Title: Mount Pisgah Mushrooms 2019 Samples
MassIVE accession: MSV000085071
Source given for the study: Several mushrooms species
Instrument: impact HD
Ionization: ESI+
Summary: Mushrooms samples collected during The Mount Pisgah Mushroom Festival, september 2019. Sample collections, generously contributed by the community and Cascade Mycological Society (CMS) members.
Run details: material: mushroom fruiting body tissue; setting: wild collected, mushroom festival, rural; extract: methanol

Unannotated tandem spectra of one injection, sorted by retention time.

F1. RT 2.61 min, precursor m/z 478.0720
BIG PEAKS: m/z 86.0669, 110.0443, 116.0427, 120.0544, 129.0768, 136.0517, 201.1036, 360.0758, 404.0672, 460.0617, 461.0642
MID-SIZE PEAKS: m/z 70.0327, 72.0493, 84.0502, 133.0051, 156.0559, 161.0009, 169.1121, 185.0763, 197.1090, 215.1219, 219.1341, 235.0904, 324.0477, 330.0674, 348.0738, 376.0719, 380.1685

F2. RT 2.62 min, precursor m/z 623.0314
BIG PEAKS: m/z 540.0028, 623.0309
MID-SIZE PEAKS: m/z 331.9456, 393.9635, 413.9679, 415.9650, 455.9810, 475.9883, 477.9861, 558.0151
SMALL PEAKS: m/z 289.9289, 351.9510, 395.9615, 457.9771, 541.0066

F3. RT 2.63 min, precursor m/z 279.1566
BIG PEAKS: m/z 120.0545
MID-SIZE PEAKS: m/z 103.0262, 234.1326, 262.1294
SMALL PEAKS: m/z 86.0663, 93.0412, 119.0467, 121.0583, 147.0443, 216.1201, 235.1363, 244.1170, 263.1324

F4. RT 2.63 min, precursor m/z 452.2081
BIG PEAKS: m/z 276.1317, 320.1605
MID-SIZE PEAKS: m/z 136.0372, 321.1631, 452.2079
SMALL PEAKS: m/z 123.0546, 137.0393, 258.1206, 277.1352, 322.1661

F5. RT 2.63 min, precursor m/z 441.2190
BIG PEAKS: m/z 164.0852, 230.1214, 357.1715
MID-SIZE PEAKS: m/z 86.0658, 116.0443, 120.0551, 129.0767, 166.0649, 185.0735, 196.1138, 212.1100, 213.0697, 231.1240, 244.0801, 358.1754, 387.1830, 405.1949
SMALL PEAKS: m/z 70.0338, 136.0527, 168.0804, 186.0814, 194.1000, 201.1031, 213.1083, 234.0972, 279.1560, 292.1027, 369.1754

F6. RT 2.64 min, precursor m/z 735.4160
BIG PEAKS: m/z 129.0775, 635.3601, 636.3596, 732.3600, 735.4147
MID-SIZE PEAKS: m/z 84.0513, 116.0446, 157.0739, 190.0333, 213.1050, 226.1004, 260.1810, 287.1583, 387.2148, 391.2091, 422.2559, 428.2791, 517.2905, 535.3047, 536.3085, 588.3209, 590.3350, 617.3522, 668.3668, 707.8473, 717.4053, 718.4040, 733.3644

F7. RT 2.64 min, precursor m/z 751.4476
BIG PEAKS: m/z 458.2184, 751.4397
MID-SIZE PEAKS: m/z 110.0433, 116.0441, 129.0774, 133.0264, 169.0777, 169.1124, 185.0745, 186.0918, 187.0872, 195.0947, 213.1040, 226.0998, 229.1003, 244.1519, 266.1334, 310.1667, 452.2094, 459.2175, 509.3011, 510.3076, 622.9705, 637.3725, 748.3616, 749.3484
SMALL PEAKS: m/z 279.1226, 375.2144

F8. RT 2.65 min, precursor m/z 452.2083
BIG PEAKS: m/z 276.1318, 318.1447, 320.1602
MID-SIZE PEAKS: m/z 136.0375, 300.1333, 319.1478, 321.1635
SMALL PEAKS: m/z 137.0398, 258.1199, 277.1349, 282.1210, 301.1355, 452.2080

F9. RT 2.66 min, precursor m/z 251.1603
BIG PEAKS: m/z 137.0828, 251.1599
SMALL PEAKS: m/z 95.0310, 138.0861, 149.0857, 195.0940

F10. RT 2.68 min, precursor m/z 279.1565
BIG PEAKS: m/z 86.0665, 120.0545
MID-SIZE PEAKS: m/z 166.0642
SMALL PEAKS: m/z 69.0376, 84.0148, 87.0691, 103.0258, 121.0576, 132.0554, 144.0570, 149.0360

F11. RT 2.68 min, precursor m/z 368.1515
BIG PEAKS: m/z 136.0510, 188.0505
MID-SIZE PEAKS: m/z 119.0238, 144.0564, 146.0373
SMALL PEAKS: m/z 70.0344, 72.0489, 84.0520, 86.0667, 91.0244, 107.0208, 110.0441, 116.0434, 120.0541, 127.0058, 129.0781, 137.0536, 155.0593, 156.0535, 159.0706, 160.0731, 166.0634, 183.1286, 185.0784, 189.0529, 205.0775, 260.0899, 368.1538

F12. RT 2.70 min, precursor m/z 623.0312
BIG PEAKS: m/z 540.0034, 623.0307
MID-SIZE PEAKS: m/z 393.9630, 413.9720, 415.9648, 455.9830, 475.9886, 477.9850, 558.0151
SMALL PEAKS: m/z 125.9648, 136.0517, 289.9290, 331.9425, 351.9499, 411.2545, 457.9754, 478.9825, 541.0051

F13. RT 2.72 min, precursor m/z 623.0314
BIG PEAKS: m/z 540.0038, 623.0311
MID-SIZE PEAKS: m/z 393.9654, 413.9689, 455.9825, 475.9879, 477.9853, 558.0136
SMALL PEAKS: m/z 86.0673, 129.0779, 213.1041, 289.9322, 331.9428, 351.9501, 411.2535, 415.9651, 541.0075

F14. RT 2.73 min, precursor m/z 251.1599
BIG PEAKS: m/z 137.0830, 251.1599
SMALL PEAKS: m/z 95.0322, 96.0396, 133.0411, 135.0670, 136.0748, 138.0861, 144.0567, 149.0847, 163.1016

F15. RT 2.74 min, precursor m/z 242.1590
BIG PEAKS: m/z 100.0473, 128.0453
MID-SIZE PEAKS: m/z 144.0565
SMALL PEAKS: m/z 70.0332, 101.0512, 129.0488, 168.0597, 170.0759, 196.1509

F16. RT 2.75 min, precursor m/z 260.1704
BIG PEAKS: m/z 84.9985
MID-SIZE PEAKS: m/z 144.0571, 201.0935
SMALL PEAKS: m/z 70.0339, 84.0494, 86.0016, 105.0432, 119.0609, 120.0549, 144.0781, 145.0572, 155.0573, 156.0569, 170.0409, 172.0513, 182.0774, 214.1055, 258.1323, 260.1697

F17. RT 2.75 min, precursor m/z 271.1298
BIG PEAKS: m/z 123.0654, 144.0574, 269.1218, 271.1293
MID-SIZE PEAKS: m/z 103.0288, 127.0612, 145.0611, 179.0605, 180.0694, 209.1010, 210.1054, 225.0921, 227.1008
SMALL PEAKS: m/z 86.0657, 97.0467, 105.0412, 121.0383, 124.0142, 127.0068, 130.0411, 131.0570, 137.0463, 147.0558, 151.0530, 156.0583, 196.0588, 198.9762, 199.0688

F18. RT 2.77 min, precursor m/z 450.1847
BIG PEAKS: m/z 130.0250, 145.0373, 177.0122, 199.0532
MID-SIZE PEAKS: m/z 99.0270, 131.0228, 153.0434, 177.9966, 181.0403, 195.0237, 288.0499, 306.0640
SMALL PEAKS: m/z 84.0146, 86.0671, 110.0436, 112.0135, 120.0543, 127.0253, 129.0776, 146.0389, 149.0145, 159.0612, 159.9852, 175.0559, 211.0552, 231.0269, 256.0762, 274.0892

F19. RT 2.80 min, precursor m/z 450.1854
BIG PEAKS: m/z 239.0729
MID-SIZE PEAKS: m/z 86.0664, 110.0442, 116.0433, 120.0540, 129.0767, 130.0256, 136.0505, 144.0570, 145.0368, 177.0122, 185.0770, 199.0523, 217.0883, 337.1414
SMALL PEAKS: m/z 70.0337, 84.0489, 99.0270, 143.0963, 153.0378, 166.0645, 170.0373, 173.0685, 175.0996, 187.0907, 223.0528, 318.1417, 319.1250

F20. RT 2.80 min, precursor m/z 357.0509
BIG PEAKS: m/z 255.0493, 283.0471
MID-SIZE PEAKS: m/z 70.0324, 86.0663, 116.0433, 144.0572, 153.0176, 174.0668, 256.0529, 311.0446
SMALL PEAKS: m/z 84.0501, 103.0253, 105.0411, 107.0212, 110.0435, 120.0537, 121.0025, 129.0775, 149.0005, 170.0380, 188.9961, 199.0623, 201.1059, 256.1022, 284.0533, 285.0625, 312.0487, 341.1103

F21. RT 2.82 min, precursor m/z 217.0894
BIG PEAKS: m/z 111.0172, 155.0474, 173.0597
MID-SIZE PEAKS: m/z 83.0190, 99.0161, 101.0313, 113.0325, 127.0493
SMALL PEAKS: m/z 69.0005, 87.0132, 112.0203, 129.0306, 137.0346, 144.0576, 148.0384, 156.0512, 174.0623, 217.0902

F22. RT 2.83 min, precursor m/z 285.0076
BIG PEAKS: m/z 92.0204, 108.0173, 155.9888
SMALL PEAKS: m/z 65.0068, 80.0191, 93.0230, 109.0210, 110.0340, 129.9918, 131.9893, 156.9925, 202.0028, 255.0513

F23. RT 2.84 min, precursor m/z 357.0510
BIG PEAKS: m/z 255.0503, 283.0470
MID-SIZE PEAKS: m/z 256.0539, 311.0432
SMALL PEAKS: m/z 133.0041, 149.0000, 181.0445, 188.9983, 199.0569, 209.0423, 227.0539, 237.0381, 265.0360, 284.0509, 293.0311, 312.0458

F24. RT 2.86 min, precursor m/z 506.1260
BIG PEAKS: m/z 311.0436
MID-SIZE PEAKS: m/z 86.0668, 136.0504, 283.0479, 312.0463, 339.0392, 411.1782
SMALL PEAKS: m/z 70.0333, 72.0484, 84.0499, 110.0438, 116.0453, 120.0539, 129.0781, 130.0246, 140.0467, 165.0384, 185.0764, 201.1033, 227.0892, 228.1195, 229.1031, 230.1226, 255.0503, 284.0502, 357.0538, 366.1616, 393.1666

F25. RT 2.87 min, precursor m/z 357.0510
BIG PEAKS: m/z 255.0503, 283.0467, 311.0430
MID-SIZE PEAKS: m/z 256.0539
SMALL PEAKS: m/z 133.0039, 149.0003, 161.0010, 181.0445, 188.9985, 199.0565, 225.0376, 227.0530, 237.0386, 265.0353, 284.0504, 312.0471

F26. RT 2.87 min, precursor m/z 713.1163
BIG PEAKS: m/z 311.0434
MID-SIZE PEAKS: m/z 312.0469, 339.0398, 357.0511
SMALL PEAKS: m/z 283.0471, 313.0491, 340.0429, 358.0543

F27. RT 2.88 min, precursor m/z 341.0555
BIG PEAKS: m/z 239.0542, 255.0503
MID-SIZE PEAKS: m/z 133.0045, 199.0575, 240.0569, 256.0540, 267.0511, 283.0472, 295.0476, 311.0428
SMALL PEAKS: m/z 86.0668, 121.0026, 149.0008, 161.0003, 181.0447, 183.0612, 183.1273, 188.9989, 209.0435, 211.0555, 227.0530, 229.1375, 237.0373, 249.0366, 265.0349, 284.0482, 296.0533, 312.0432

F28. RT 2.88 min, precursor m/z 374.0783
BIG PEAKS: m/z 255.0501, 283.0466, 311.0434
MID-SIZE PEAKS: m/z 86.0664, 197.1093, 215.1213, 243.1186, 256.0538, 312.0471
SMALL PEAKS: m/z 84.0138, 102.0261, 107.0220, 116.0436, 120.0545, 127.0611, 132.0771, 133.0045, 149.0000, 165.0335, 176.9969, 181.0450, 193.0286, 221.0285, 227.0526, 242.1346, 265.0392, 284.0515, 313.0488

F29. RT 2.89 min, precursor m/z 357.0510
BIG PEAKS: m/z 255.0502, 283.0467, 311.0429
MID-SIZE PEAKS: m/z 256.0539
SMALL PEAKS: m/z 133.0037, 149.0001, 161.0011, 181.0446, 188.9988, 199.0564, 227.0528, 237.0386, 265.0350, 284.0505, 293.0308, 312.0464

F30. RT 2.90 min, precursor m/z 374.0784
BIG PEAKS: m/z 255.0501, 283.0471, 311.0432
MID-SIZE PEAKS: m/z 86.0666, 215.1214, 243.1184, 256.0547, 312.0468
SMALL PEAKS: m/z 84.0152, 102.0275, 107.0220, 120.0548, 132.0764, 133.0035, 148.9997, 176.9969, 189.0005, 193.0307, 197.1090, 199.0578, 209.0387, 217.0906, 221.0281, 227.0533, 244.1213, 284.0502, 313.0507, 339.0431

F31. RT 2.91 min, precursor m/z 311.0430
BIG PEAKS: m/z 255.0504
MID-SIZE PEAKS: m/z 181.0447, 199.0562, 256.0540, 283.0467
SMALL PEAKS: m/z 136.0515, 153.0471, 161.0012, 182.0494, 188.9978, 200.0595, 209.0437, 237.0387, 257.0569, 265.0355, 311.0435

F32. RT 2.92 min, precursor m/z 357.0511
BIG PEAKS: m/z 255.0503, 283.0467, 311.0431
MID-SIZE PEAKS: m/z 256.0540
SMALL PEAKS: m/z 133.0040, 149.0000, 161.0013, 181.0449, 188.9986, 199.0568, 209.0433, 227.0537, 237.0388, 257.0559, 265.0350, 284.0501, 312.0467

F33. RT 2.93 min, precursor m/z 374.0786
BIG PEAKS: m/z 255.0498, 283.0473, 311.0436
MID-SIZE PEAKS: m/z 256.0538, 284.0509, 312.0478
SMALL PEAKS: m/z 70.0327, 86.0662, 116.0447, 120.0553, 121.0029, 148.9990, 188.9965, 199.0560, 202.0668, 227.0533, 239.0535, 248.0919, 265.0345, 285.0578, 293.0333, 313.0475, 339.0362

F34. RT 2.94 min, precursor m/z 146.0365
BIG PEAKS: m/z 91.0249, 117.0313, 118.0383
MID-SIZE PEAKS: m/z 128.0230
SMALL PEAKS: m/z 77.0073, 89.0088, 90.0163, 92.0290, 108.0232, 113.0024, 119.0425, 129.0257, 131.0157, 146.0354

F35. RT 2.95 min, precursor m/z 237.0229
BIG PEAKS: m/z 209.0260, 237.0234
MID-SIZE PEAKS: m/z 139.0143, 149.0004, 150.0074, 153.0314, 176.9976
SMALL PEAKS: m/z 91.0257, 119.0229, 121.0025, 122.0106, 123.0177, 133.0033, 135.0198, 138.0073, 147.0210, 151.0144, 151.9876, 152.9961, 161.0122, 165.0332, 166.0053, 178.0045, 179.0131, 181.0291, 194.0026, 204.9943, 210.0308

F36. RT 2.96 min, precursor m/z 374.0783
BIG PEAKS: m/z 255.0508, 283.0473, 311.0429
MID-SIZE PEAKS: m/z 120.0542, 256.0535, 284.0502, 312.0464, 372.1718
SMALL PEAKS: m/z 86.0656, 107.0218, 116.0442, 142.0986, 144.0567, 149.0006, 176.9970, 192.0464, 193.0304, 194.0773, 199.0576, 204.0820, 209.0286, 221.0263, 237.0360, 263.1243, 265.0357, 313.0518, 354.1562, 355.1178

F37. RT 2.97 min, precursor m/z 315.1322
BIG PEAKS: m/z 199.0679
MID-SIZE PEAKS: m/z 95.0567, 109.0743, 119.0590, 137.0722, 156.0572, 158.0953, 200.0700, 313.1429
SMALL PEAKS: m/z 67.0211, 81.0394, 86.0666, 91.0244, 93.0398, 96.9988, 98.0674, 105.0423, 120.0582, 132.0549, 138.0766, 144.0566, 147.0574, 154.0419, 155.0845, 159.0686, 165.0690, 172.0555, 182.0395

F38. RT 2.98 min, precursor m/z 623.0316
BIG PEAKS: m/z 540.0031, 623.0314
MID-SIZE PEAKS: m/z 393.9622, 413.9661, 415.9636, 455.9803, 475.9880, 477.9839, 558.0151
SMALL PEAKS: m/z 213.1051, 269.9231, 289.9316, 290.9137, 331.9432, 351.9509, 457.9765, 541.0056

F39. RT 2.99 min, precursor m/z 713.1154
BIG PEAKS: m/z 311.0433
MID-SIZE PEAKS: m/z 283.0470, 312.0474, 339.0395, 355.1273, 357.0508
SMALL PEAKS: m/z 215.1210, 255.0514, 284.0518, 340.0449, 356.1307, 358.0536

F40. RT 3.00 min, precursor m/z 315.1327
BIG PEAKS: m/z 95.0564, 109.0736, 137.0715, 158.0948, 194.0756, 199.0680
MID-SIZE PEAKS: m/z 86.0677, 91.0237, 93.0404, 96.9988, 98.0671, 105.0418, 119.0597, 144.0583, 155.0842, 200.0696, 313.1407
SMALL PEAKS: m/z 95.0207, 120.0583, 138.0753, 156.0564, 165.0697, 168.0587, 182.0366, 240.0878, 297.1107, 313.0582, 315.1338

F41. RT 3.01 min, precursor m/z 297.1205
BIG PEAKS: m/z 95.0568, 109.0734, 119.0587, 137.0719, 183.0931, 297.1193
MID-SIZE PEAKS: m/z 81.0003, 81.0397, 91.0235, 97.0008, 98.9484, 105.0438, 111.0539, 113.0331, 120.0556, 135.0572, 138.0726, 139.0252, 144.0582, 145.0784, 147.0554, 149.0350, 165.0684, 206.1336, 254.1389, 278.1714, 279.0989, 282.1333

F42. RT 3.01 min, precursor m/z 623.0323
BIG PEAKS: m/z 540.0040, 623.0311
MID-SIZE PEAKS: m/z 393.9629, 415.9654, 455.9822, 475.9894, 477.9830, 558.0151
SMALL PEAKS: m/z 215.1210, 289.9315, 331.9456, 333.9392, 351.9485, 413.9711, 457.9774, 541.0060

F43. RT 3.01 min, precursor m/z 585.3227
BIG PEAKS: m/z 86.0670, 116.0441, 225.1057, 242.1335, 243.1192, 260.1462, 371.1824
MID-SIZE PEAKS: m/z 72.0502, 101.0425, 120.0562, 129.0766, 136.0502, 144.0584, 156.0547, 185.0776, 197.1086, 199.1614, 200.1235, 201.1049, 203.0829, 213.1068, 215.1211, 226.1090, 229.1017, 229.1355, 355.1260, 372.1856, 470.2582

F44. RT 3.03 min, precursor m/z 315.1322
BIG PEAKS: m/z 199.0681, 313.1427
MID-SIZE PEAKS: m/z 95.0563, 137.0719, 156.0582, 200.0721
SMALL PEAKS: m/z 91.0248, 93.0401, 97.0005, 109.0734, 119.0588, 144.0575, 154.0441, 155.0848, 165.0681, 172.0559, 182.0407, 194.0763, 201.0749

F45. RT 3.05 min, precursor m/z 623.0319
BIG PEAKS: m/z 540.0032, 623.0319
MID-SIZE PEAKS: m/z 393.9639, 413.9705, 415.9651, 455.9815, 475.9910, 477.9842, 558.0164
SMALL PEAKS: m/z 269.9224, 289.9290, 331.9435, 351.9495, 353.9454, 541.0061

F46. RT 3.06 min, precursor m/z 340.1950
BIG PEAKS: m/z 127.0070, 185.0783
MID-SIZE PEAKS: m/z 125.9989, 237.1254, 296.2036
SMALL PEAKS: m/z 129.0037, 143.0039, 157.0441, 170.0533, 186.0822, 187.0746

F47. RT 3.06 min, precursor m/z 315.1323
BIG PEAKS: m/z 95.0570, 137.0715, 199.0674, 313.1407
MID-SIZE PEAKS: m/z 93.0412, 109.0730, 119.0588, 155.0846, 156.0578, 200.0719, 257.0297
SMALL PEAKS: m/z 67.0218, 84.9980, 86.0663, 91.0255, 96.9993, 105.0403, 120.0603, 144.0562, 147.0568, 154.0401, 165.0675, 168.0611, 182.0399, 182.0764, 185.0757, 224.1268, 315.1279

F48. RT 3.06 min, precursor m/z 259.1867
BIG PEAKS: m/z 86.0666, 257.1496
MID-SIZE PEAKS: m/z 144.0566, 146.0942, 212.1115
SMALL PEAKS: m/z 87.0687, 98.9567, 105.0419, 110.0426, 120.0521, 121.0509, 129.0426, 135.0630, 136.0384, 159.0606, 165.0544, 166.0021, 166.0891, 167.0909, 169.0447, 183.0728, 186.1094, 196.0963, 202.0024, 211.1011, 213.0397, 217.0717, 239.1403

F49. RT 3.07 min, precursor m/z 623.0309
BIG PEAKS: m/z 540.0030, 623.0319
MID-SIZE PEAKS: m/z 393.9636, 413.9710, 455.9809, 475.9897, 477.9843, 558.0139
SMALL PEAKS: m/z 229.1378, 289.9310, 329.9437, 331.9439, 351.9503, 395.9571, 415.9644, 457.9765, 478.9861, 541.0051

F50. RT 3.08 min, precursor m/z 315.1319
BIG PEAKS: m/z 95.0572, 109.0739, 119.0594, 137.0716
MID-SIZE PEAKS: m/z 69.0382, 79.0224, 91.0245, 93.0396, 96.9995, 121.0733, 135.0554, 139.0865, 143.0618, 144.0562, 155.0825, 156.0580, 165.0704, 168.0598, 170.0389, 199.0686, 257.0312, 269.0300
SMALL PEAKS: m/z 86.0665, 101.0324, 147.0567, 161.0741, 202.0660, 203.0723

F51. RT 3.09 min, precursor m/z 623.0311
BIG PEAKS: m/z 540.0035, 623.0316
MID-SIZE PEAKS: m/z 393.9621, 413.9712, 415.9661, 455.9827, 475.9889, 477.9855, 558.0156
SMALL PEAKS: m/z 289.9302, 331.9429, 351.9492, 457.9768, 541.0071, 559.0120
